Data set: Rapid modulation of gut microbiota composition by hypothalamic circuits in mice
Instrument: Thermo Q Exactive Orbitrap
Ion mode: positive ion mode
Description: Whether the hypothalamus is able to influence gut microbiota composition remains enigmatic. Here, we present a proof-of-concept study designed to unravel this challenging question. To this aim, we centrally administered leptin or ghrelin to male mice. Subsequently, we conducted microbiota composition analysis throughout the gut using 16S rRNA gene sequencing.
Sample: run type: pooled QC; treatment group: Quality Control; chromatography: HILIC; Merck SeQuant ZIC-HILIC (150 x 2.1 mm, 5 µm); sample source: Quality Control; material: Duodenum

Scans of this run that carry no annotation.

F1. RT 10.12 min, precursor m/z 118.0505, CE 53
strong (>30%): 58.066 59.073
weak (<5%): 72.081

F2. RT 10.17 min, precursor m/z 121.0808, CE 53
strong (>30%): 74.072
medium (5-30%): 75.076 121.081

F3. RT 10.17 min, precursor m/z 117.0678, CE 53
strong (>30%): 71.069
medium (5-30%): 70.065

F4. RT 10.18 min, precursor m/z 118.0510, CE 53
strong (>30%): 58.065 59.073
medium (5-30%): 72.081

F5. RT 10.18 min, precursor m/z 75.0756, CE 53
strong (>30%): 75.076
weak (<5%): 73.060

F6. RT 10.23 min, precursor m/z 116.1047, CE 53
strong (>30%): 70.065

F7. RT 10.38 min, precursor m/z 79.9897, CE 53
strong (>30%): 53.181 67.775

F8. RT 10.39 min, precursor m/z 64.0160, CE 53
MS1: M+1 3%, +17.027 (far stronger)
strong (>30%): 50.239 53.687 56.991 64.018

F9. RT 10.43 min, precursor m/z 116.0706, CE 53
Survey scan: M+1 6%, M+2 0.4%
strong (>30%): 70.065
medium (5-30%): 116.071

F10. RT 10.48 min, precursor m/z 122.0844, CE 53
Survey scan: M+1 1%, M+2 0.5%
strong (>30%): 75.076
medium (5-30%): 122.085
weak (<5%): 58.995 105.070

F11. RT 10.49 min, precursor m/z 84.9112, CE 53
strong (>30%): 84.911

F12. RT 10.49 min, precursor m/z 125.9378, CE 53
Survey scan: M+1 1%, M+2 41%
strong (>30%): 84.911

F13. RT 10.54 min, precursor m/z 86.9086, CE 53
strong (>30%): 86.909

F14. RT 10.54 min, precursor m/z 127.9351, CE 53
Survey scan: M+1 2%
strong (>30%): 86.909

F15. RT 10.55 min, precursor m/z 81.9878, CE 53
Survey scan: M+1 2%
strong (>30%): 54.034 55.038

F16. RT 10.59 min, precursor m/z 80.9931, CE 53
strong (>30%): 53.998 54.034
medium (5-30%): 53.039

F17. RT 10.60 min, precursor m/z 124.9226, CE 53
strong (>30%): 70.962 84.081 92.005 107.060

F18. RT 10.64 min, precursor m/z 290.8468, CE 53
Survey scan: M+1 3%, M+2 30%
strong (>30%): 122.925
medium (5-30%): 206.886

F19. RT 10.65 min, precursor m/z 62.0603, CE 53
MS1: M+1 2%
strong (>30%): 62.060
weak (<5%): 50.046

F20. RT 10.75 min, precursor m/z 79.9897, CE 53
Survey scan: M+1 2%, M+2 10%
strong (>30%): 51.840 69.671 73.733

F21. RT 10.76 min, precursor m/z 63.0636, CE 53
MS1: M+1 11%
strong (>30%): 63.064
medium (5-30%): 53.063 57.711
weak (<5%): 53.666 55.668

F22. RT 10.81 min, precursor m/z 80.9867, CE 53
strong (>30%): 53.998 54.034
medium (5-30%): 53.039

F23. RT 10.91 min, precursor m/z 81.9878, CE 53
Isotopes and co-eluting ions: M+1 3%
strong (>30%): 54.034 55.037

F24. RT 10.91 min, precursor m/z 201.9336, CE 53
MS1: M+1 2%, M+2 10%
strong (>30%): 201.934
medium (5-30%): 144.081
weak (<5%): 56.141 64.191 66.357 83.593 102.691

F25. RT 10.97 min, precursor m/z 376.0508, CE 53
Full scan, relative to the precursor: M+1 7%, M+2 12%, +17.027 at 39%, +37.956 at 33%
strong (>30%): 126.022 251.037
medium (5-30%): 108.011
weak (<5%): 72.081

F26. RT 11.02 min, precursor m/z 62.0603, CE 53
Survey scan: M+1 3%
strong (>30%): 62.060
weak (<5%): 58.534

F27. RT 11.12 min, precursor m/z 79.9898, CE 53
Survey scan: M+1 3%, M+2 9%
strong (>30%): 53.022 61.573 64.977 69.111 69.864

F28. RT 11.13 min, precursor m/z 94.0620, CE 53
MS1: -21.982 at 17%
strong (>30%): 94.062
medium (5-30%): 52.019 60.523 65.711 80.243 80.798 92.004

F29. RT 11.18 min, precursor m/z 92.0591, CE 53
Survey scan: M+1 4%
strong (>30%): 52.019 74.087 92.059
medium (5-30%): 63.802

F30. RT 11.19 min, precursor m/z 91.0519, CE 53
strong (>30%): 73.084
medium (5-30%): 72.333

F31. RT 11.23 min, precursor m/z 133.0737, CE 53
strong (>30%): 90.055 91.058
weak (<5%): 87.055 87.100 88.059 92.059 115.070 116.054

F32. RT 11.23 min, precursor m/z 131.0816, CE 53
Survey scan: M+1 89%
strong (>30%): 90.055

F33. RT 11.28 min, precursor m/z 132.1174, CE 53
strong (>30%): 90.055
weak (<5%): 87.055 114.066

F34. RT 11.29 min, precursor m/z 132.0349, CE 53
strong (>30%): 90.055
weak (<5%): 87.055 114.066

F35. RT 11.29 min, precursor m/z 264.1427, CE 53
strong (>30%): 90.055 132.077 133.081
medium (5-30%): 91.058
weak (<5%): 98.984

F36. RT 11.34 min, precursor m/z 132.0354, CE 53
strong (>30%): 90.055
weak (<5%): 86.096 87.055 114.066

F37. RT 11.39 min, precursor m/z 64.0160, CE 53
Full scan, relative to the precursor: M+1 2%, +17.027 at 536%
strong (>30%): 54.876 60.619 64.019

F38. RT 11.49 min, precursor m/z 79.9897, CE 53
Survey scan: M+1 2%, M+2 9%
strong (>30%): 50.303 54.058 56.268 58.597 69.279 71.080

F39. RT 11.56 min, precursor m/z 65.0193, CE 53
strong (>30%): 50.548

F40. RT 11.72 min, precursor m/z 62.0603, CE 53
strong (>30%): 62.060
weak (<5%): 52.176 57.315 58.766

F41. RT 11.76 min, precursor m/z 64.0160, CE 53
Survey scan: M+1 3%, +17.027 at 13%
strong (>30%): 59.067 61.598 62.205

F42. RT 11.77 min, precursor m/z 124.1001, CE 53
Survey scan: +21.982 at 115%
strong (>30%): 77.091
medium (5-30%): 59.068 61.065
weak (<5%): 63.986

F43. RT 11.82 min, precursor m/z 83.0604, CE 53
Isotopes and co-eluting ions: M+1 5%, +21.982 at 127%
strong (>30%): 56.050

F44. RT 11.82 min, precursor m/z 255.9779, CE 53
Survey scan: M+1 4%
strong (>30%): 120.003

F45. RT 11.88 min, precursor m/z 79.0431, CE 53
strong (>30%): 52.019
medium (5-30%): 51.201 79.042

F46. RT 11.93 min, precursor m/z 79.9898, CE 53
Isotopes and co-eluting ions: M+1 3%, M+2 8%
strong (>30%): 56.017 57.873 74.209

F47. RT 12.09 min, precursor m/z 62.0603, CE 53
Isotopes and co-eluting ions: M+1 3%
strong (>30%): 62.060
weak (<5%): 50.988 55.300

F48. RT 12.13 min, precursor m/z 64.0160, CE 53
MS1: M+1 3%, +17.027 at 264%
strong (>30%): 64.019

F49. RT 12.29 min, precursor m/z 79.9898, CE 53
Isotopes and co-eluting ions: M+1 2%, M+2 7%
strong (>30%): 80.037 80.050

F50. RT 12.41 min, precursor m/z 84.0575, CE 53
strong (>30%): 56.050 84.055

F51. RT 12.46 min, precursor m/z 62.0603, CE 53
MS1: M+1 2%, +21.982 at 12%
strong (>30%): 62.060
